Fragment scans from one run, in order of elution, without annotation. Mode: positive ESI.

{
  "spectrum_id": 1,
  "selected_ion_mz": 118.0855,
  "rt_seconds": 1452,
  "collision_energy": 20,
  "ms2": {"118.0857": 100.0}
}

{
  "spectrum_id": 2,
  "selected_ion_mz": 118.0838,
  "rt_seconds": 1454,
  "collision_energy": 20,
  "ms2": {"72.0817": 45.9, "118.0859": 100.0}
}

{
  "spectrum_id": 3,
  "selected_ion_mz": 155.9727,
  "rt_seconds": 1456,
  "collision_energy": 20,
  "ms2": {"98.9761": 100.0}
}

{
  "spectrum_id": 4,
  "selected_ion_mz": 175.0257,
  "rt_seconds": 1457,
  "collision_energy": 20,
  "ms2": {"118.0858": 100.0}
}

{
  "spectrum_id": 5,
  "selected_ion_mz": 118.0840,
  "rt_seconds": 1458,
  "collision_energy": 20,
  "ms2": {"118.0852": 100.0}
}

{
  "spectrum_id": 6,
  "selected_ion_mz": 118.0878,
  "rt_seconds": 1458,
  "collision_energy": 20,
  "ms2": {"118.0862": 100.0}
}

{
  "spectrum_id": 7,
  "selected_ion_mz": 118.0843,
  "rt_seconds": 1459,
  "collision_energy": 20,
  "ms2": {"118.0860": 100.0}
}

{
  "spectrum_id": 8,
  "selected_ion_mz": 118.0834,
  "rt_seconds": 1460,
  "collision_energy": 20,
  "ms2": {"118.0856": 100.0}
}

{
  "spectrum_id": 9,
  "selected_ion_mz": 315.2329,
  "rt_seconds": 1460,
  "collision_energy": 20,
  "ms2": {"315.2319": 100.0}
}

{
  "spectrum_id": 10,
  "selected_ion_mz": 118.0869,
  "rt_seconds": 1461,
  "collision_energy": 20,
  "ms2": {"118.0857": 100.0}
}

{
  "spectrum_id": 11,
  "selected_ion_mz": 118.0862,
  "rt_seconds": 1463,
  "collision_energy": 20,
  "ms2": {"118.0859": 100.0}
}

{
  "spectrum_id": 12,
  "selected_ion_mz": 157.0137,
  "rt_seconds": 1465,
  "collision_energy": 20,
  "ms2": {"98.9758": 100.0}
}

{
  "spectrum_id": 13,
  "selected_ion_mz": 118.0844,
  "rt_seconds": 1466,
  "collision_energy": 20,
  "ms2": {"72.0812": 58.4, "118.0863": 100.0}
}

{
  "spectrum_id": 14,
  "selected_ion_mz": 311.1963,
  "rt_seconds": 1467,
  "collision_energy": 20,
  "ms2": {"311.2007": 100.0}
}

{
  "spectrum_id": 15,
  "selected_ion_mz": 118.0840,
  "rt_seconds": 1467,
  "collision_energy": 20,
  "ms2": {"118.0856": 100.0}
}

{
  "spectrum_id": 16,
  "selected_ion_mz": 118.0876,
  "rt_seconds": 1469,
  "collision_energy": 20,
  "ms2": {"118.0862": 100.0}
}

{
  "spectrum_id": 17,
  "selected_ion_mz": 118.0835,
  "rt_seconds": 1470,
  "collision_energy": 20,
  "ms2": {"118.0871": 100.0}
}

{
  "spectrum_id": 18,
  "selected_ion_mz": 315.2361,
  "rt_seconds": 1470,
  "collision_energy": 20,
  "ms2": {"315.2323": 100.0}
}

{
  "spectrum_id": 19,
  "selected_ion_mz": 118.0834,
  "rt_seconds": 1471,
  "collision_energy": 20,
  "ms2": {"72.0805": 43.7, "118.0862": 100.0}
}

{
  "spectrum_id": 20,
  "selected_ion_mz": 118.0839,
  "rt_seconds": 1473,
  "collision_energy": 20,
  "ms2": {"118.0859": 100.0}
}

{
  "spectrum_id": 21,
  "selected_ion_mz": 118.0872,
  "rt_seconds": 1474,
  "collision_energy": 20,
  "ms2": {"118.0859": 100.0}
}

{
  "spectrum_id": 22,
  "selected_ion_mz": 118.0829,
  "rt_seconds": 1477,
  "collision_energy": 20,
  "ms2": {"118.0860": 100.0}
}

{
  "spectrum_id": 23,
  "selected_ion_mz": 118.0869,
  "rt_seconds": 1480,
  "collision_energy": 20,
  "ms2": {"118.0862": 100.0}
}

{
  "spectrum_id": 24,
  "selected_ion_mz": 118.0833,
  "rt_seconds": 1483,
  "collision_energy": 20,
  "ms2": {"118.0862": 100.0}
}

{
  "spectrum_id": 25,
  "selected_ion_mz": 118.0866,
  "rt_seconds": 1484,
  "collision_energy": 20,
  "ms2": {"118.0859": 100.0}
}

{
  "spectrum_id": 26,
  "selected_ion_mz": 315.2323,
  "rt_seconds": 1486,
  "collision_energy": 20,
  "ms2": {"315.2307": 100.0}
}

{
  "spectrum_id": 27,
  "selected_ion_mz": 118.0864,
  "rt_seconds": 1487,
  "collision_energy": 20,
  "ms2": {"118.0858": 100.0}
}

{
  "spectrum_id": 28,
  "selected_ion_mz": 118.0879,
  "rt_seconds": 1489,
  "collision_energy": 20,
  "ms2": {"118.0860": 100.0}
}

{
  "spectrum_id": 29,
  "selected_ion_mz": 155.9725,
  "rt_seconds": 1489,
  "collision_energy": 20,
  "ms2": {"98.9760": 100.0}
}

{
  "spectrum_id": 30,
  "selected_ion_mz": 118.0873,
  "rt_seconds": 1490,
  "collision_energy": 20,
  "ms2": {"118.0856": 100.0}
}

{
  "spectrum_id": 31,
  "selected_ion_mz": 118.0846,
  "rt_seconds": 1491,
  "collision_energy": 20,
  "ms2": {"118.0859": 100.0}
}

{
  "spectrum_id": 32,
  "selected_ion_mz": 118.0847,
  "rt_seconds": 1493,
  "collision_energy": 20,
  "ms2": {"118.0856": 100.0}
}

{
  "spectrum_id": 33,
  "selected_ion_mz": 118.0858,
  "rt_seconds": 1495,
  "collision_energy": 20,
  "ms2": {"118.0866": 100.0}
}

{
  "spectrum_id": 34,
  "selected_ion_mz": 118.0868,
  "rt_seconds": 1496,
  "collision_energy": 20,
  "ms2": {"118.0858": 100.0}
}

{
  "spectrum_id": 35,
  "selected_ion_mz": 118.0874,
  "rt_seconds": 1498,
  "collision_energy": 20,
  "ms2": {"118.0863": 100.0}
}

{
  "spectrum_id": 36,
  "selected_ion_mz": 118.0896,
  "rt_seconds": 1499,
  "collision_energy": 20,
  "ms2": {"118.0858": 100.0}
}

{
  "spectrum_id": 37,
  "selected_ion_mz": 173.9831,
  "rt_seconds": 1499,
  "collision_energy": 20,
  "ms2": {"118.0867": 100.0}
}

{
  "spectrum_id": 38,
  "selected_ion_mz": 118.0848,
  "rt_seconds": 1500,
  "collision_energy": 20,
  "ms2": {"118.0847": 100.0}
}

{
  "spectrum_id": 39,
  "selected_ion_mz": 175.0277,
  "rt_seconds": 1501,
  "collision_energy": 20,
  "ms2": {"118.0857": 100.0}
}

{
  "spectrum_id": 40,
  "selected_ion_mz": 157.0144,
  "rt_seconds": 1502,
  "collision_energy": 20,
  "ms2": {"98.9762": 100.0}
}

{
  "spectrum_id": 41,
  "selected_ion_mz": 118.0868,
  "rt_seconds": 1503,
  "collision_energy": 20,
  "ms2": {"118.0855": 100.0}
}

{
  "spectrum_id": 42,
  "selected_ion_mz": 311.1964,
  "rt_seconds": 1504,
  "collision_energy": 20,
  "ms2": {"311.2009": 100.0}
}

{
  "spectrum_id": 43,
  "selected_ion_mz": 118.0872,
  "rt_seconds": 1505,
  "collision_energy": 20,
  "ms2": {"118.0867": 100.0}
}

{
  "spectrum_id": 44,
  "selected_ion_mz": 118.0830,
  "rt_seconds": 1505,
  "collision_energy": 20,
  "ms2": {"118.0862": 100.0}
}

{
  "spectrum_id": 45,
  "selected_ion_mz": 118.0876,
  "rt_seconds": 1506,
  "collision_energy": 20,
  "ms2": {"118.0860": 100.0}
}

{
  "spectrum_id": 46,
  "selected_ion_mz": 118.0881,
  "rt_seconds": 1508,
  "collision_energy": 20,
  "ms2": {"118.0863": 100.0}
}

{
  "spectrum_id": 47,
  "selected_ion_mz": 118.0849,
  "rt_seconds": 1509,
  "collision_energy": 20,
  "ms2": {"118.0862": 100.0}
}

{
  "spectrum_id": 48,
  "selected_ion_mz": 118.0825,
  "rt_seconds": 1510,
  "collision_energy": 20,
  "ms2": {"118.0872": 100.0}
}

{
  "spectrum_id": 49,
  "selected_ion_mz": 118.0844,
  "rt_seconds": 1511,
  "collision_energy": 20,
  "ms2": {"118.0863": 100.0}
}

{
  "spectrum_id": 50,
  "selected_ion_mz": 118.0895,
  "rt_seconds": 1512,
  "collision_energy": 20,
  "ms2": {"118.0856": 100.0}
}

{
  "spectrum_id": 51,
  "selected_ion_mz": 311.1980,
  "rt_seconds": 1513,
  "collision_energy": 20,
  "ms2": {"311.1991": 100.0}
}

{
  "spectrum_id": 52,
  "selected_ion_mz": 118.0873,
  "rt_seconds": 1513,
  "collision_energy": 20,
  "ms2": {"118.0860": 100.0}
}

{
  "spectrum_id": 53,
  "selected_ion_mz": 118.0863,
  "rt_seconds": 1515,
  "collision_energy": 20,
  "ms2": {"118.0860": 100.0}
}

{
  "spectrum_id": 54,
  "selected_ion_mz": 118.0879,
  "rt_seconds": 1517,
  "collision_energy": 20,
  "ms2": {"118.0859": 100.0}
}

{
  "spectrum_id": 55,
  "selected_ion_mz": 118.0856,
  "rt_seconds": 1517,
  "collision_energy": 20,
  "ms2": {"72.0805": 46.3, "118.0862": 100.0}
}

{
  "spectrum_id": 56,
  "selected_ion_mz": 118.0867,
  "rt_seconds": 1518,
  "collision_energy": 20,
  "ms2": {"118.0871": 100.0}
}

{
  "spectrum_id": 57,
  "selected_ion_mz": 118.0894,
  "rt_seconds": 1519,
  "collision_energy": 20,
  "ms2": {"118.0859": 100.0}
}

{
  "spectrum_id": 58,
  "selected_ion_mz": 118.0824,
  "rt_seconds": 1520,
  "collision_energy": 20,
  "ms2": {"118.0863": 100.0}
}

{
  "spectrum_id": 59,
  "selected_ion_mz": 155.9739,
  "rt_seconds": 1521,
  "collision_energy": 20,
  "ms2": {"98.9754": 100.0}
}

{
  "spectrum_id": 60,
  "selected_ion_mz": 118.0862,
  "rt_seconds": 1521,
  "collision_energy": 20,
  "ms2": {"118.0855": 100.0}
}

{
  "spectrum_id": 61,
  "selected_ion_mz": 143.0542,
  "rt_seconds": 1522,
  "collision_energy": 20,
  "ms2": {"83.0207": 100.0}
}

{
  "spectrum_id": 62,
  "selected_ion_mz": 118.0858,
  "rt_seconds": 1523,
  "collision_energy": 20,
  "ms2": {"118.0856": 100.0}
}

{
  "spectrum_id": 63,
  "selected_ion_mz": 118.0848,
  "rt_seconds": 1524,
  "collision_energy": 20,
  "ms2": {"118.0853": 100.0}
}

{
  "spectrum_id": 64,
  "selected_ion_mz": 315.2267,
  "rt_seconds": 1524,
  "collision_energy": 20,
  "ms2": {"315.2331": 100.0}
}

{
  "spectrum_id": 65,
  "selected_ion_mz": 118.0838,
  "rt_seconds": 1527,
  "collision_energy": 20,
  "ms2": {"118.0858": 100.0}
}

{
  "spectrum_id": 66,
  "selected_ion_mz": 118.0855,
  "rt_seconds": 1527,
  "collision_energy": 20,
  "ms2": {"118.0859": 100.0}
}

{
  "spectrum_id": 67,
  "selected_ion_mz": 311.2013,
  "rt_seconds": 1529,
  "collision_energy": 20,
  "ms2": {"311.1993": 100.0}
}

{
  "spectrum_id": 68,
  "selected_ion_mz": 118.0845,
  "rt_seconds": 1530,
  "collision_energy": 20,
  "ms2": {"118.0860": 100.0}
}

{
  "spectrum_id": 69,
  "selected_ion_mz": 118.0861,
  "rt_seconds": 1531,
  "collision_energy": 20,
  "ms2": {"118.0876": 100.0}
}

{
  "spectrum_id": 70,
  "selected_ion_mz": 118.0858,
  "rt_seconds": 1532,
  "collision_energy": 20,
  "ms2": {"118.0859": 100.0}
}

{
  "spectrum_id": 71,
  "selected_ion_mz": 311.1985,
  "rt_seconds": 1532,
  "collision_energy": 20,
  "ms2": {"311.2018": 100.0}
}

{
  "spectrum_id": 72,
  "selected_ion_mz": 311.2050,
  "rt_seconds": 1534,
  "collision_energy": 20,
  "ms2": {"311.1985": 100.0}
}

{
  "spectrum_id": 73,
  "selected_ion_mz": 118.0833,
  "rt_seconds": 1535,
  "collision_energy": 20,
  "ms2": {"118.0856": 100.0}
}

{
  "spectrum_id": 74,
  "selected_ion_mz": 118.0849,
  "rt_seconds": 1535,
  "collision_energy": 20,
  "ms2": {"118.0858": 100.0}
}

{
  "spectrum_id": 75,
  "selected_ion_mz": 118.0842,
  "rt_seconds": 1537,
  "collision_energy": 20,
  "ms2": {"118.0869": 100.0}
}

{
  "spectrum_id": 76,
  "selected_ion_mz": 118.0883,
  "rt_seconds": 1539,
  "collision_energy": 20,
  "ms2": {"118.0854": 100.0}
}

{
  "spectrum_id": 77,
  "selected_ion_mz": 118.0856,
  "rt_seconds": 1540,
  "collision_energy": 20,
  "ms2": {"118.0855": 100.0}
}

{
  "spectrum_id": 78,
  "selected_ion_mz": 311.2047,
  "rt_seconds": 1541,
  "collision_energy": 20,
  "ms2": {"311.1998": 100.0}
}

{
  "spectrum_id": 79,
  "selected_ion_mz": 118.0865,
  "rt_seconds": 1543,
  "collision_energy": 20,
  "ms2": {"118.0859": 100.0}
}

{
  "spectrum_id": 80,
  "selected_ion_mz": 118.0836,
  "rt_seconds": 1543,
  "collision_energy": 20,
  "ms2": {"118.0856": 100.0}
}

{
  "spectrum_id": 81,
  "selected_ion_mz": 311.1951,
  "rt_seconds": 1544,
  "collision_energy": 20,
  "ms2": {"311.1995": 100.0}
}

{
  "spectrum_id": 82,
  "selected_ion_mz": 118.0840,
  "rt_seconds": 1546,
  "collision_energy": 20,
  "ms2": {"118.0854": 100.0}
}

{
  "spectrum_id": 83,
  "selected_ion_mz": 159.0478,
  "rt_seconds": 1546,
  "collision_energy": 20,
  "ms2": {"98.9757": 100.0}
}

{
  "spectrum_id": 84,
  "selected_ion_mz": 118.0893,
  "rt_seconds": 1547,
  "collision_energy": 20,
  "ms2": {"118.0859": 100.0}
}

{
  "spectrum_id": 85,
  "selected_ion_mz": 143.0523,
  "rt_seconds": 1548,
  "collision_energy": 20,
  "ms2": {"83.0210": 100.0}
}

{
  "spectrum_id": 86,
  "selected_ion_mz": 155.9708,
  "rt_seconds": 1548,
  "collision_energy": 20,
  "ms2": {"98.9755": 100.0}
}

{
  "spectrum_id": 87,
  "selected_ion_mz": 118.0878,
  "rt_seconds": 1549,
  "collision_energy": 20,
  "ms2": {"118.0852": 100.0}
}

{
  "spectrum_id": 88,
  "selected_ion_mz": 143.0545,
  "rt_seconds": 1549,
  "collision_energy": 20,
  "ms2": {"83.0220": 100.0}
}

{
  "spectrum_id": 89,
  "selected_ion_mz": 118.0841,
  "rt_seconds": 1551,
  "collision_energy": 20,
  "ms2": {"118.0851": 100.0}
}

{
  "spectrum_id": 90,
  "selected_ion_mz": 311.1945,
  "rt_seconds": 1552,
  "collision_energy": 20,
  "ms2": {"311.1989": 100.0}
}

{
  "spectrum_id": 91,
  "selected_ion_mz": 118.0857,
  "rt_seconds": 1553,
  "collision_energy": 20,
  "ms2": {"118.0856": 100.0}
}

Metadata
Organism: Homo sapiens
Acquired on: Bruker Impact II QqTOF
Sample: clinical group: compensated NAFLD-related cirrhosis; material: serum; method: HILIC; SeQuant ZIC-pHILIC Column; Bruker Impact II QqTOF; chromatography: HILIC; SeQuant ZIC-pHILIC Column
Project: Cirrhosis-related metabolomics study
